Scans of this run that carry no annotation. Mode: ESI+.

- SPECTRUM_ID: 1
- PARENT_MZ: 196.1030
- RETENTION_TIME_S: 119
Product m/z,height
134.095,100
121.089,69
145.088,44
137.105,36
135.104,27
136.078,25
121.081,23
135.094,22
148.114,18
95.060,18
END

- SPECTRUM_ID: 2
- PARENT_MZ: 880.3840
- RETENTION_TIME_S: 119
Product m/z,height
880.378,100
862.371,78
474.214,53
474.234,34
582.247,29
677.298,28
660.282,19
475.230,17
863.377,17
581.266,16
END

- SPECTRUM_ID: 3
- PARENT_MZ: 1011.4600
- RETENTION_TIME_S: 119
Product m/z,height
1011.456,100
563.271,50
951.403,12
563.245,11
671.284,9
730.299,9
808.399,9
168.064,8
812.883,8
730.340,7
END

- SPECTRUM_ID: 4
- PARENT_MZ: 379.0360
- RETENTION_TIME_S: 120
Product m/z,height
233.029,100
147.040,30
147.049,30
200.084,11
155.055,8
91.050,8
158.071,7
323.059,7
136.083,7
170.032,6
END

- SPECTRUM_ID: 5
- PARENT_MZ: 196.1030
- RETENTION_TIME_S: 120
Product m/z,height
121.088,100
134.097,68
135.105,42
145.086,36
136.078,30
137.107,23
178.126,18
146.095,18
160.108,17
179.033,15
END

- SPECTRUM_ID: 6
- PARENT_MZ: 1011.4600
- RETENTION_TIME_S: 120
Product m/z,height
1011.448,100
563.273,50
502.059,18
952.432,18
730.339,16
808.378,16
564.294,15
788.163,15
782.733,13
564.276,13
END

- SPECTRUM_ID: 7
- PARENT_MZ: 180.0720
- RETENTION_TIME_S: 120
Product m/z,height
134.095,100
134.102,35
136.074,25
162.096,24
119.080,24
164.071,23
135.102,18
147.107,15
103.062,15
146.096,15
END

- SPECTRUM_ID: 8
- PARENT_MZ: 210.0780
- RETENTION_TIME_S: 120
Product m/z,height
121.090,100
168.068,49
118.067,48
164.106,44
129.072,27
167.061,27
123.096,24
146.110,22
151.039,21
155.089,21
END

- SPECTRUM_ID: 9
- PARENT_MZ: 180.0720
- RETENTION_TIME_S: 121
Product m/z,height
134.098,100
106.065,27
146.095,19
121.093,12
135.097,12
128.055,12
94.067,12
162.090,11
115.062,11
134.065,10
END

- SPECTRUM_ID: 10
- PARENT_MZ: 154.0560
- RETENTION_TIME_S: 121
Product m/z,height
110.062,100
93.059,81
108.086,70
109.081,46
110.057,42
109.067,42
109.061,34
108.079,32
71.949,32
111.064,29
END

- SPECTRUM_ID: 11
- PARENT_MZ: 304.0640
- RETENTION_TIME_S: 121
Product m/z,height
201.065,100
201.074,28
183.057,21
155.069,19
199.052,18
155.057,14
185.095,11
142.084,10
200.055,9
157.073,9
END

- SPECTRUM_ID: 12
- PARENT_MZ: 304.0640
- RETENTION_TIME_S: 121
Product m/z,height
201.066,100
199.060,33
155.060,30
199.050,20
201.079,17
286.167,15
146.061,15
233.140,13
185.098,13
227.047,12
END

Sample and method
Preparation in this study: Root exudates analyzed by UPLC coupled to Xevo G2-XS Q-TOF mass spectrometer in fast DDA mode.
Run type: pooled QC
Study: CoverCrop RootExudates LCMS/MS DDA
